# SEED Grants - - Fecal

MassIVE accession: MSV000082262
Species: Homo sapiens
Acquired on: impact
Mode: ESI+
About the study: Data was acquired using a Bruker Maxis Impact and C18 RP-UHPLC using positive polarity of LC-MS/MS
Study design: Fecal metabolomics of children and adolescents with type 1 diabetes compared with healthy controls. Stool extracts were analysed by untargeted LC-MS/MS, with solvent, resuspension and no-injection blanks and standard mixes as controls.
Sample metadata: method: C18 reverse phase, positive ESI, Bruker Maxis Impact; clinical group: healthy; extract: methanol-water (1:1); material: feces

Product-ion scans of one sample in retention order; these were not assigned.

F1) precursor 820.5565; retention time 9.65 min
785.551:3, 786.560:100, 787.061:93, 787.564:56, 788.064:17, 788.567:5, 803.242:3

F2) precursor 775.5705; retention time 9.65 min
117.094:29, 157.110:13, 157.128:12, 175.137:19, 331.217:15, 389.260:33, 447.303:31, 505.347:37, 563.385:26, 564.391:14, 621.431:29, 679.476:18, 737.512:14, 771.535:27, 772.038:100, 772.541:78, 773.043:38, 773.541:16

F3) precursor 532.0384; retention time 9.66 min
90.980:1, 128.959:2, 158.968:5, 184.894:1, 226.961:2, 337.120:2, 389.258:2, 487.335:1, 529.377:3, 530.400:2, 532.037:100

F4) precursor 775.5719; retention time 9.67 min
117.094:14, 175.138:8, 186.131:6, 233.181:9, 313.211:6, 389.259:12, 447.307:20, 505.348:16, 563.392:18, 621.430:8, 622.435:7, 679.480:8, 737.520:9, 771.537:23, 772.040:100, 772.540:65, 773.043:38, 773.549:11

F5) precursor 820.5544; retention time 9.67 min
785.554:5, 786.062:3, 786.561:100, 787.062:90, 787.565:47, 788.066:15, 788.566:4, 802.904:3

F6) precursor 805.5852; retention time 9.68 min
117.095:8, 157.108:5, 175.138:7, 186.129:5, 389.263:10, 447.306:10, 505.346:7, 563.389:8, 621.433:6, 679.475:5, 737.518:4, 771.538:4, 772.044:3, 795.565:4, 802.907:71, 803.242:100, 803.577:79, 803.911:40

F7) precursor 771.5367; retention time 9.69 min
99.083:1, 115.078:1, 117.095:2, 175.137:1, 226.958:5, 389.263:2, 447.306:2, 505.347:2, 563.391:2, 621.435:1, 679.475:1, 737.528:2, 748.532:1, 749.039:2, 768.557:1, 769.450:5, 769.952:4, 771.537:100

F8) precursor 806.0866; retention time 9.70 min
117.094:6, 157.108:4, 175.137:4, 389.261:5, 447.306:7, 505.347:5, 563.390:6, 621.432:5, 679.475:4, 737.521:4, 771.535:8, 772.035:5, 802.907:76, 803.242:100, 803.577:76, 803.911:36, 804.246:16, 804.578:7

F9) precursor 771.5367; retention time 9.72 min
117.094:1, 157.128:1, 158.969:1, 226.958:3, 337.111:1, 362.936:1, 389.264:1, 447.305:1, 505.347:1, 621.432:1, 737.520:1, 748.535:2, 749.034:2, 749.533:1, 768.549:1, 769.449:3, 769.954:2, 771.536:100

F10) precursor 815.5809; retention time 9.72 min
117.095:2, 157.127:2, 409.283:1, 447.308:2, 496.343:1, 621.435:2, 679.475:2, 785.552:2, 786.050:2, 786.559:23, 787.065:16, 787.562:3, 795.565:1, 812.573:2, 813.481:4, 813.569:1, 813.981:3, 815.581:100

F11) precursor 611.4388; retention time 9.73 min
90.977:2, 132.997:2, 135.010:2, 158.969:3, 200.958:2, 270.987:2, 300.892:2, 337.111:7, 607.926:5, 608.179:11, 608.427:7, 608.680:6, 608.939:2, 609.415:3, 611.440:100

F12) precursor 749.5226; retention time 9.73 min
101.062:5, 216.929:4, 226.957:6, 313.204:4, 337.112:4, 701.129:3, 725.516:16, 725.849:14, 726.186:14, 726.522:6, 746.540:11, 747.176:4, 747.434:34, 747.520:5, 747.566:5, 747.935:40, 749.516:100

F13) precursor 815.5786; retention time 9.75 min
99.082:1, 117.093:1, 175.136:1, 389.265:1, 447.303:1, 467.323:1, 505.351:1, 563.391:1, 621.430:1, 679.471:1, 737.518:1, 786.557:3, 787.061:1, 813.482:1, 813.974:1, 815.581:100

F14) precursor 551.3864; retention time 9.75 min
158.971:3, 216.929:4, 222.911:3, 240.922:3, 324.884:3, 337.113:7, 338.117:12, 339.116:3, 548.398:3, 549.344:5, 549.412:3, 551.384:100

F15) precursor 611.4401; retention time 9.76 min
205.086:3, 216.931:3, 226.959:4, 267.158:2, 337.110:2, 607.925:9, 608.182:15, 608.431:15, 608.681:8, 608.926:5, 609.439:2, 611.438:100

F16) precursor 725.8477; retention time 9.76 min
216.926:5, 226.954:3, 690.502:11, 690.994:5, 691.493:4, 722.505:9, 723.015:5, 723.494:6, 724.011:5, 724.272:6, 725.850:100

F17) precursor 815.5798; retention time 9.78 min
175.138:1, 389.260:1, 447.303:1, 505.348:1, 563.390:1, 621.435:1, 679.474:1, 815.580:100

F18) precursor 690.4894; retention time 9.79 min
158.971:3, 216.928:5, 218.926:2, 226.958:8, 352.908:3, 640.469:2, 661.414:2, 687.458:3, 687.497:3, 687.544:5, 688.454:2, 688.504:2, 688.558:2, 690.487:100

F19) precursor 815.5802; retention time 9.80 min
117.094:1, 447.305:1, 505.348:1, 563.391:1, 621.433:1, 679.478:1, 815.580:100

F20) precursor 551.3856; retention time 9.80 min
240.923:1, 337.113:2, 338.117:2, 389.260:1, 447.314:1, 467.316:1, 548.384:1, 551.384:100

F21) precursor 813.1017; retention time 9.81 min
117.094:72, 157.107:40, 157.128:33, 175.138:63, 186.129:54, 331.219:38, 337.113:63, 389.260:82, 447.304:100, 505.345:81, 563.389:81, 564.394:37, 621.433:85, 622.438:36, 679.475:97, 680.481:33, 737.517:72, 795.562:51

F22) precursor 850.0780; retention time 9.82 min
815.580:100, 816.082:87, 816.583:47, 817.087:20, 817.586:6

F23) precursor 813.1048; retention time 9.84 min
117.094:56, 157.109:37, 175.138:39, 186.129:46, 233.183:31, 337.113:27, 389.261:74, 447.305:87, 448.306:26, 505.348:100, 506.348:29, 563.389:85, 564.393:27, 621.429:79, 622.435:30, 679.476:65, 737.518:62, 795.565:39

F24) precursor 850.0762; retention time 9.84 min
815.581:100, 816.083:89, 816.583:46, 817.086:19, 817.585:6

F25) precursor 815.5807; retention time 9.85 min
117.094:1, 447.306:1, 505.346:1, 563.389:1, 621.432:1, 679.476:1, 815.581:100

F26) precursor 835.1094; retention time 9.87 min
117.094:79, 157.108:41, 157.127:34, 175.138:64, 186.130:48, 233.180:37, 389.261:89, 447.304:100, 505.346:76, 563.388:62, 621.432:56, 622.435:28, 679.473:58, 680.481:28, 737.519:45, 795.559:35, 800.556:39, 801.060:35

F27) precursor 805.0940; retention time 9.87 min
389.258:3, 447.304:5, 505.350:4, 563.391:4, 679.474:3, 801.058:11, 801.561:24, 802.061:11, 802.564:4, 802.906:70, 803.242:100, 803.576:67

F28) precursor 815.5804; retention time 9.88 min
389.259:1, 447.303:1, 505.348:1, 563.390:1, 621.431:1, 737.520:1, 815.581:100

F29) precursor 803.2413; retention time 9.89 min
800.558:100, 801.059:93, 801.562:50, 803.242:63

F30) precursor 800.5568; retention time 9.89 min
117.093:2, 157.109:1, 157.126:1, 389.262:2, 409.281:1, 447.303:2, 496.342:2, 505.343:2, 525.364:1, 563.388:2, 621.435:2, 679.473:2, 737.519:1, 777.556:1, 778.049:1, 795.557:1, 797.566:1, 800.557:100

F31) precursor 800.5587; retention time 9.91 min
117.096:1, 175.138:1, 226.957:1, 389.262:2, 447.304:2, 467.319:1, 496.344:1, 505.346:2, 525.367:1, 563.392:1, 621.431:2, 679.472:2, 737.519:1, 777.556:2, 778.059:1, 795.563:1, 797.567:1, 800.557:100

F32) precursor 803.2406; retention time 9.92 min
800.558:100, 801.059:92, 801.562:49, 803.242:42

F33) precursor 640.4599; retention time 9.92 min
90.979:4, 158.970:3, 226.959:9, 240.923:3, 243.950:3, 308.914:2, 325.210:16, 326.207:3, 330.896:2, 337.117:15, 365.151:4, 388.857:3, 390.855:3, 637.365:5, 637.455:6, 637.954:2, 638.465:5, 640.461:100

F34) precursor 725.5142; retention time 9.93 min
216.928:7, 226.957:9, 388.857:6, 722.513:11, 722.995:6, 723.496:20, 725.512:100

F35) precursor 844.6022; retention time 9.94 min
117.094:1, 226.959:1, 389.263:1, 621.433:1, 737.516:1, 802.904:1, 803.251:1, 814.567:1, 815.076:1, 815.581:21, 816.083:17, 816.584:5, 817.085:1, 840.595:1, 841.061:1, 841.095:1, 841.588:1, 844.603:100

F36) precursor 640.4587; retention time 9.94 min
161.023:2, 226.955:3, 308.908:3, 320.870:2, 322.877:3, 325.207:11, 326.219:3, 337.112:12, 338.123:3, 388.863:2, 390.858:2, 636.951:3, 637.370:4, 637.445:6, 637.545:2, 637.874:5, 638.453:5, 640.461:100

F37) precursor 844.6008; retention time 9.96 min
117.093:1, 175.138:1, 389.260:1, 447.303:1, 505.348:1, 563.382:1, 621.428:1, 679.472:1, 815.578:3, 816.081:2, 816.581:1, 844.601:100

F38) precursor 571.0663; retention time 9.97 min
158.970:2, 226.958:3, 228.963:1, 233.181:1, 261.114:3, 313.213:1, 322.875:3, 337.114:2, 365.140:2, 389.265:1, 390.868:1, 551.395:1, 551.717:1, 552.057:1, 569.326:1, 569.498:1, 571.066:100

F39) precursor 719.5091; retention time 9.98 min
158.970:2, 216.930:3, 226.958:6, 243.952:3, 371.251:2, 398.882:3, 420.866:4, 667.134:3, 681.889:2, 717.494:7, 717.551:2, 717.818:3, 719.509:100

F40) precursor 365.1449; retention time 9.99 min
90.979:57, 158.968:32, 184.893:5, 226.958:15, 243.105:7, 365.146:100

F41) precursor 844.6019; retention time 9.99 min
117.094:1, 447.303:1, 505.346:1, 563.385:1, 621.431:1, 679.478:1, 737.513:1, 844.602:100

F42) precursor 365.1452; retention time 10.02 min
90.978:40, 105.037:4, 158.969:28, 184.892:4, 226.956:7, 243.105:5, 363.183:3, 365.145:100

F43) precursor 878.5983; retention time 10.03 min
844.603:100, 845.104:94, 845.607:57, 846.108:22, 846.607:6

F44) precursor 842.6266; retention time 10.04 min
117.094:60, 157.108:34, 157.127:38, 175.137:48, 186.130:50, 215.151:33, 233.180:41, 389.261:65, 447.303:85, 505.344:89, 563.389:100, 621.431:92, 622.437:33, 679.476:91, 680.478:29, 737.517:76, 795.559:48, 839.590:38

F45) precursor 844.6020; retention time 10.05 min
447.304:1, 505.346:1, 563.388:1, 621.432:1, 679.475:1, 844.602:100

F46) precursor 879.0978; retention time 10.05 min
844.602:100, 845.104:85, 845.606:47, 846.107:20, 846.609:7

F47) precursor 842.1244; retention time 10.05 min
117.094:65, 175.138:43, 186.129:63, 215.150:29, 226.956:32, 233.182:37, 389.259:61, 447.302:89, 505.344:84, 563.388:100, 621.432:87, 622.435:32, 679.477:80, 680.479:29, 737.518:62, 738.523:30, 795.559:57, 796.566:33

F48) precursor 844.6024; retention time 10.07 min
447.305:1, 505.345:1, 563.388:1, 621.433:1, 679.475:1, 844.602:100

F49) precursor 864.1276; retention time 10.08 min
115.078:42, 117.094:95, 157.108:47, 157.125:52, 175.137:73, 186.129:73, 233.181:57, 331.219:48, 389.260:100, 447.305:87, 505.347:87, 563.388:95, 621.431:73, 679.475:75, 737.518:70, 795.561:52, 829.578:78, 830.088:58

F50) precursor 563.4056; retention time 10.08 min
90.980:13, 117.095:17, 158.969:64, 175.137:10, 226.958:100, 313.203:8, 371.247:7, 380.256:11, 380.755:8, 389.265:21, 409.778:7, 438.299:15, 447.300:18, 448.309:8, 467.318:8, 560.719:22, 561.054:16, 561.385:24

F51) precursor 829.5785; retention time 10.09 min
117.094:2, 175.138:1, 216.931:1, 226.956:1, 389.262:2, 447.304:2, 505.348:2, 563.391:1, 621.429:3, 679.476:2, 737.521:2, 795.561:1, 802.905:3, 803.237:7, 803.575:9, 803.906:5, 804.244:2, 829.578:100

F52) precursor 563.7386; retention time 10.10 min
90.979:29, 117.094:11, 158.968:55, 226.957:100, 313.206:9, 337.116:7, 351.228:7, 389.263:14, 409.779:11, 410.290:7, 429.295:9, 447.305:16, 503.335:7, 505.342:11, 560.721:25, 561.053:10, 561.385:22, 561.720:9

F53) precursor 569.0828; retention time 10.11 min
90.978:16, 157.109:4, 158.968:58, 226.957:100, 313.206:5, 322.871:4, 331.212:6, 389.256:10, 409.277:5, 447.305:10, 467.327:4, 563.389:5, 566.404:7, 566.909:4

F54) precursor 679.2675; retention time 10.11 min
337.113:43, 338.118:9, 365.144:100, 366.149:21, 677.462:4

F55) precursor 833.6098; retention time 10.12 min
829.577:33, 830.079:100, 830.581:70, 831.082:26, 831.584:8

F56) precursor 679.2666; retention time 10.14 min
226.955:3, 337.112:52, 338.116:13, 365.144:100, 366.149:24, 677.467:4

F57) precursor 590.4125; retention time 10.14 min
117.095:2, 158.968:3, 216.928:2, 226.958:3, 252.884:2, 362.870:2, 570.731:8, 571.061:9, 571.404:5, 571.733:2, 587.496:2, 587.560:17, 588.368:2, 588.420:6, 588.564:6, 590.415:100

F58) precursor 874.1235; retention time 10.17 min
117.095:1, 175.138:1, 226.959:1, 447.306:1, 505.346:1, 563.389:1, 593.287:1, 621.438:1, 795.566:1, 844.601:8, 845.103:7, 845.605:3, 846.108:1, 871.589:2, 872.610:5, 874.126:100

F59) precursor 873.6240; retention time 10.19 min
117.094:1, 175.136:1, 389.264:1, 447.303:1, 505.347:1, 593.290:1, 621.438:1, 679.471:1, 737.521:1, 844.600:3, 845.105:2, 845.601:1, 871.589:1, 873.624:100

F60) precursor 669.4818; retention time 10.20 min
129.993:3, 132.990:4, 135.006:4, 158.967:10, 216.929:4, 226.958:22, 265.970:6, 325.200:5, 365.146:7, 366.147:3, 666.470:5, 667.126:3, 667.468:7, 667.791:8, 669.482:100

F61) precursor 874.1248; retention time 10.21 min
447.302:1, 505.343:1, 563.388:1, 621.434:1, 737.518:1, 844.602:1, 872.614:4, 874.125:100

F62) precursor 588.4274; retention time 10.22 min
107.968:32, 117.095:36, 157.110:33, 175.139:33, 216.929:44, 226.957:44, 389.263:100, 409.278:45, 438.303:48, 447.301:69, 505.346:86, 506.354:39, 563.386:59, 585.389:34, 588.424:33

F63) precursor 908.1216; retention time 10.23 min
226.957:4, 873.623:100, 874.125:91, 874.627:45, 875.128:21, 875.631:8

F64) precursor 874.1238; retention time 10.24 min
447.302:1, 505.345:1, 563.388:1, 679.475:1, 872.613:4, 874.124:100

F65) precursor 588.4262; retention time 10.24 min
117.093:37, 313.203:33, 331.217:31, 371.250:30, 380.256:32, 389.261:100, 409.278:57, 409.783:31, 447.302:93, 496.342:32, 505.345:84, 563.393:54, 588.427:30

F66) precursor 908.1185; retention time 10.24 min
873.114:4, 873.622:100, 874.125:94, 874.626:52, 875.126:22, 875.630:8

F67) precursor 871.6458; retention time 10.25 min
117.094:62, 157.107:45, 157.126:36, 175.137:35, 186.129:46, 233.181:43, 389.261:55, 447.303:82, 505.347:91, 563.387:77, 621.433:93, 622.440:35, 679.474:100, 680.475:33, 737.516:78, 738.520:34, 795.561:55, 853.606:43

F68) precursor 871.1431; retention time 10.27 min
117.094:59, 157.108:40, 157.126:41, 175.136:66, 186.129:56, 215.152:33, 331.219:31, 389.259:68, 447.305:90, 505.348:82, 563.389:79, 621.431:81, 679.474:100, 680.478:34, 737.517:81, 738.518:34, 795.561:72, 853.600:49

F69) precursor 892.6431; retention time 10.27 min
117.093:100, 157.107:38, 157.125:33, 175.138:78, 186.128:60, 233.181:45, 244.174:31, 389.258:67, 447.304:78, 505.343:72, 563.391:70, 621.429:77, 679.474:58, 737.517:66, 795.555:37, 858.598:55, 859.099:46, 859.602:41

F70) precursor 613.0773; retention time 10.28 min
158.966:4, 216.928:5, 226.958:4, 589.401:3, 589.739:4, 590.079:100, 590.412:98, 590.747:57, 591.081:24, 591.412:8, 591.748:4

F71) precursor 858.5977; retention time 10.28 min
87.046:1, 99.082:1, 117.093:1, 175.138:1, 186.128:1, 226.956:1, 389.262:2, 447.304:2, 505.343:1, 563.384:2, 564.389:1, 621.432:2, 679.480:1, 737.521:1, 795.555:1, 836.098:1, 853.598:1, 858.598:100

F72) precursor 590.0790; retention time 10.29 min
447.303:1, 590.079:100

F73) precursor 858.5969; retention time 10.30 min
87.047:1, 117.093:1, 157.127:1, 175.138:1, 226.956:2, 233.181:1, 331.216:1, 389.261:1, 447.303:2, 505.346:2, 563.389:2, 621.432:1, 679.472:1, 737.513:1, 795.556:1, 854.605:1, 855.659:1, 858.598:100

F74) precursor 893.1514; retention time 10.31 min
117.094:93, 157.108:51, 157.126:51, 175.137:72, 186.128:57, 233.181:50, 389.259:82, 447.302:100, 505.346:76, 563.389:83, 621.432:71, 679.474:75, 737.518:71, 795.562:59, 853.602:44, 858.597:76, 859.104:69, 859.601:51
